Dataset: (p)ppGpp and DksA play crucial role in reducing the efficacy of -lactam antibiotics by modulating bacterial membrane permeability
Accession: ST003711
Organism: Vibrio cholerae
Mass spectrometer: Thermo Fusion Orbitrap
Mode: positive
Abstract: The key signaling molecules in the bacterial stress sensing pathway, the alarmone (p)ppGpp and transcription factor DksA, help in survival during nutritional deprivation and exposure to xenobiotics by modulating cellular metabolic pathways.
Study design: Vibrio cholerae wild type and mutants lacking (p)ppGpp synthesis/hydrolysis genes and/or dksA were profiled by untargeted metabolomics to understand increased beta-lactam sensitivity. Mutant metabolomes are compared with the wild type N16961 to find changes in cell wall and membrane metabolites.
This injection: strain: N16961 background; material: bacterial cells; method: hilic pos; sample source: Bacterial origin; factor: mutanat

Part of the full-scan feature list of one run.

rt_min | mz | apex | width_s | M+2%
19.77 | 457.2716 | 1.3e4 | 14 | -
19.77 | 447.3470 | 1.3e4 | 21 | -
19.77 | 410.2751 | 7.5e3 | 16 | -
19.80 | 353.2224 | 5.1e4 | 14 | -
19.80 | 531.4079 | 3.2e4 | 16 | -
19.80 | 462.3613 | 1.7e4 | 21 | -
19.80 | 690.5068 | 6.9e3 | 25 | -
19.80 | 276.8316 | 5.9e3 | 55 | -
19.83 | 304.7481 | 7.6e3 | 114 | -
19.83 | 572.6771 | 5.6e3 | 16 | -
19.83 | 241.2162 | 5.5e3 | 14 | -
19.83 | 520.6296 | 5.4e3 | 57 | -
19.86 | 181.1700 | 6.7e4 | 18 | -
19.86 | 483.2907 | 9.3e3 | 27 | -
19.86 | 195.1227 | 9.1e3 | 20 | -
19.86 | 292.7980 | 6.8e3 | 60 | -
19.89 | 139.1231 | 3.3e4 | 30 | -
19.89 | 237.2326 | 2.1e4 | 12 | -
19.89 | 427.3784 | 1.8e4 | 25 | -
19.89 | 302.7507 | 1.8e4 | 121 | -
19.89 | 169.0761 | 1.0e4 | 14 | -
19.89 | 366.7251 | 7.0e3 | 59 | -
19.89 | 538.6012 | 5.6e3 | 25 | -
19.92 | 223.2169 | 1.6e4 | 14 | -
19.92 | 708.5118 | 8.3e3 | 20 | -
19.95 | 721.5069 | 6.1e4 | 27 | -
19.95 | 701.4098 | 3.0e4 | 23 | -
19.95 | 288.2898 | 2.6e4 | 28 | -
19.95 | 244.7919 | 2.1e4 | 115 | -
19.95 | 209.2012 | 1.4e4 | 14 | -
19.95 | 537.3949 | 9.8e3 | 21 | -
19.95 | 252.8055 | 8.4e3 | 194 | -
19.95 | 222.1125 | 5.7e3 | 23 | -
19.98 | 515.4130 | 5.1e4 | 20 | -
19.98 | 167.1543 | 2.3e4 | 20 | -
19.98 | 573.4662 | 2.1e4 | 21 | -
19.98 | 460.6264 | 7.5e3 | 71 | -
19.98 | 83.0857 | 6.5e3 | 35 | -
19.98 | 97.0762 | 6.5e3 | 30 | -
19.98 | 382.7049 | 5.4e3 | 51 | -
20.01 | 274.2741 | 2.1e4 | 16 | -
20.01 | 153.1387 | 1.8e4 | 25 | -
20.01 | 560.4713 | 9.0e3 | 21 | -
20.01 | 426.6944 | 8.2e3 | 78 | -
20.01 | 276.2534 | 7.5e3 | 55 | -
20.01 | 284.7795 | 5.9e3 | 71 | -
20.04 | 111.0918 | 1.1e4 | 43 | -
20.04 | 723.5133 | 8.4e3 | 23 | -
20.04 | 368.7225 | 7.3e3 | 69 | -
20.04 | 203.0811 | 7.2e3 | 83 | -
20.04 | 556.3695 | 6.8e3 | 11 | -
20.04 | 621.4495 | 5.8e3 | 9 | -
20.04 | 442.6552 | 5.5e3 | 11 | -
20.04 | 546.6534 | 5.5e3 | 48 | -
20.04 | 139.0503 | 5.4e3 | 60 | -
20.04 | 72.0809 | 5.4e3 | 23 | -
20.04 | 450.7207 | 5.3e3 | 30 | -
20.07 | 548.5356 | 5.4e3 | 41 | -
20.07 | 294.7899 | 5.3e3 | 43 | -
20.10 | 202.1802 | 2.9e4 | 50 | -
20.10 | 384.6963 | 1.5e4 | 87 | -
20.10 | 600.5199 | 7.9e3 | 25 | -
20.10 | 352.7619 | 6.4e3 | 59 | -
20.10 | 394.6552 | 6.2e3 | 28 | -
20.13 | 684.2030 | 2.5e4 | 34 | 47
20.13 | 612.1820 | 7.8e3 | 32 | -
20.13 | 534.5590 | 6.6e3 | 28 | -
20.13 | 487.2190 | 6.5e3 | 62 | -
20.13 | 532.5617 | 6.5e3 | 83 | -
20.13 | 510.5799 | 5.5e3 | 34 | -
20.13 | 436.6472 | 5.3e3 | 39 | -
20.16 | 94.9297 | 5.8e4 | 163 | -
20.16 | 178.8734 | 3.4e4 | 380 | -
20.16 | 144.1384 | 1.5e4 | 48 | -
20.16 | 628.5512 | 1.0e4 | 32 | -
20.16 | 458.6290 | 8.8e3 | 78 | -
20.16 | 424.6969 | 7.1e3 | 96 | -
20.16 | 388.7202 | 6.7e3 | 62 | -
20.16 | 372.7462 | 6.5e3 | 119 | -
20.16 | 327.7725 | 5.4e3 | 23 | -
20.19 | 760.2197 | 1.4e4 | 43 | -
20.19 | 163.1230 | 1.3e4 | 21 | -
20.19 | 408.7230 | 7.3e3 | 66 | -
20.19 | 343.7464 | 5.9e3 | 7 | -
20.19 | 649.4810 | 5.1e3 | 12 | -
20.22 | 221.1107 | 2.0e4 | 16 | -
20.22 | 300.7534 | 1.6e4 | 103 | -
20.22 | 215.2230 | 1.2e4 | 170 | -
20.22 | 378.6810 | 7.8e3 | 105 | -
20.22 | 360.7093 | 6.7e3 | 62 | -
20.22 | 412.3211 | 6.3e3 | 14 | -
20.22 | 410.7205 | 5.7e3 | 69 | -
20.22 | 657.5860 | 5.5e3 | 30 | -
20.25 | 304.2999 | 9.6e3 | 27 | -
20.25 | 484.6529 | 6.7e3 | 57 | -
20.28 | 758.2218 | 2.4e4 | 43 | -
20.28 | 318.7248 | 2.2e4 | 112 | -
20.28 | 308.7720 | 8.4e3 | 66 | -
20.28 | 677.5118 | 5.6e3 | 34 | -
20.28 | 351.3299 | 5.5e3 | 39 | -
20.28 | 676.4034 | 5.2e3 | 30 | -
20.30 | 374.6860 | 1.0e4 | 115 | -
20.30 | 761.2201 | 7.4e3 | 43 | -
20.30 | 834.2391 | 7.0e3 | 36 | -
20.30 | 146.0812 | 5.3e3 | 34 | -
20.30 | 345.7440 | 5.2e3 | 48 | -
20.30 | 588.6513 | 5.1e3 | 21 | -
20.33 | 219.1744 | 5.6e3 | 11 | -
20.33 | 292.7927 | 5.1e3 | 20 | -
20.36 | 400.6705 | 1.5e4 | 99 | -
20.36 | 398.6731 | 1.3e4 | 80 | -
20.36 | 152.8883 | 7.3e3 | 69 | -
20.36 | 534.5591 | 6.1e3 | 46 | -
20.36 | 536.6035 | 5.7e3 | 75 | -
20.39 | 242.7948 | 2.9e4 | 105 | -
20.39 | 832.2406 | 1.1e4 | 43 | -
20.39 | 246.7897 | 7.3e3 | 76 | -
20.39 | 244.2635 | 7.3e3 | 20 | -
20.39 | 328.7356 | 6.8e3 | 82 | -
20.39 | 230.2479 | 6.5e3 | 18 | -
20.39 | 448.6186 | 5.4e3 | 16 | -
20.42 | 258.2792 | 2.1e4 | 14 | -
20.42 | 226.8208 | 1.9e4 | 105 | -
20.42 | 168.8622 | 1.3e4 | 101 | -
20.42 | 228.8179 | 1.1e4 | 98 | -
20.42 | 656.5826 | 9.8e3 | 36 | -
20.42 | 386.6939 | 8.9e3 | 78 | -
20.42 | 510.5800 | 6.4e3 | 53 | -
20.42 | 124.0870 | 5.7e3 | 9 | -
20.45 | 450.6163 | 8.4e3 | 103 | -
20.45 | 570.5358 | 6.3e3 | 48 | -
20.45 | 562.6272 | 5.5e3 | 62 | -
20.48 | 327.7724 | 6.3e3 | 44 | -
20.48 | 99.1170 | 6.2e3 | 25 | -
20.48 | 512.4159 | 6.1e3 | 35 | -
20.48 | 456.6316 | 5.1e3 | 60 | -
20.48 | 907.2599 | 5.0e3 | 18 | -
20.51 | 392.6580 | 1.1e4 | 76 | -
20.51 | 474.6030 | 8.8e3 | 59 | -
20.51 | 249.1962 | 6.5e3 | 11 | -
20.54 | 316.7274 | 1.7e4 | 115 | -
20.54 | 268.2384 | 1.5e4 | 11 | -
20.54 | 269.8137 | 5.6e3 | 76 | -
20.54 | 512.5772 | 5.1e3 | 48 | -
20.57 | 684.6138 | 7.2e3 | 39 | -
20.57 | 72.0809 | 6.6e3 | 43 | -
20.57 | 407.6914 | 5.1e3 | 20 | -
20.60 | 334.1122 | 1.7e4 | 11 | -
20.60 | 402.6680 | 8.8e3 | 90 | -
20.60 | 833.2413 | 8.7e3 | 50 | -
20.60 | 137.1074 | 5.9e3 | 73 | -
20.63 | 254.2227 | 2.9e4 | 14 | -
20.63 | 247.1805 | 1.7e4 | 16 | -
20.63 | 320.7222 | 1.1e4 | 92 | -
20.63 | 81.0449 | 5.1e3 | 21 | -
20.66 | 376.6837 | 1.4e4 | 94 | -
20.66 | 390.6600 | 9.7e3 | 90 | -
20.66 | 380.7070 | 6.6e3 | 85 | -
20.66 | 227.2118 | 5.6e3 | 18 | -
20.66 | 476.6004 | 5.6e3 | 53 | -
20.69 | 213.1962 | 1.3e4 | 16 | -
20.69 | 558.5854 | 6.0e3 | 67 | -
20.69 | 237.1962 | 5.6e3 | 9 | -
20.75 | 240.2071 | 2.1e4 | 20 | -
20.75 | 400.6416 | 5.7e3 | 37 | -
20.78 | 209.2012 | 5.2e3 | 11 | -
20.81 | 286.2378 | 5.1e3 | 30 | -
20.84 | 130.1591 | 7.4e4 | 39 | -
20.84 | 200.1839 | 8.0e3 | 57 | -
20.87 | 226.1914 | 5.1e4 | 25 | -
20.87 | 276.2534 | 8.1e3 | 80 | -
20.87 | 137.0458 | 5.1e3 | 11 | -
20.90 | 185.1649 | 1.7e4 | 34 | -
20.96 | 182.1903 | 1.8e4 | 14 | -
20.96 | 212.1183 | 8.7e3 | 30 | -
20.96 | 717.3990 | 6.3e3 | 20 | -
20.99 | 226.1590 | 5.1e3 | 50 | -
21.01 | 659.4400 | 6.3e3 | 130 | -
21.04 | 367.7048 | 5.3e3 | 35 | -
21.04 | 557.5542 | 5.1e3 | 53 | -
21.07 | 212.1757 | 2.1e4 | 39 | -
21.07 | 206.1539 | 9.9e3 | 34 | -
21.07 | 308.2333 | 5.6e3 | 30 | -
21.10 | 171.1492 | 6.0e4 | 828 | -
21.10 | 606.4652 | 5.8e3 | 37 | -
21.13 | 721.3932 | 6.9e3 | 137 | -
21.13 | 436.2543 | 6.0e3 | 25 | -
21.13 | 464.6612 | 5.9e3 | 60 | -
21.16 | 155.1543 | 7.5e3 | 21 | -
21.16 | 425.6632 | 5.7e3 | 44 | -
21.16 | 104.1071 | 5.4e3 | 21 | -
21.16 | 583.5103 | 5.1e3 | 44 | -
21.16 | 735.3697 | 5.1e3 | 30 | -
21.19 | 207.1591 | 5.4e3 | 23 | -
21.22 | 232.1445 | 5.5e3 | 27 | -
21.25 | 192.1747 | 6.3e3 | 62 | -
21.25 | 133.0860 | 5.9e3 | 62 | -
21.25 | 306.2721 | 5.4e3 | 11 | -
21.28 | 534.5588 | 5.5e3 | 18 | -
21.28 | 674.4061 | 5.2e3 | 112 | -
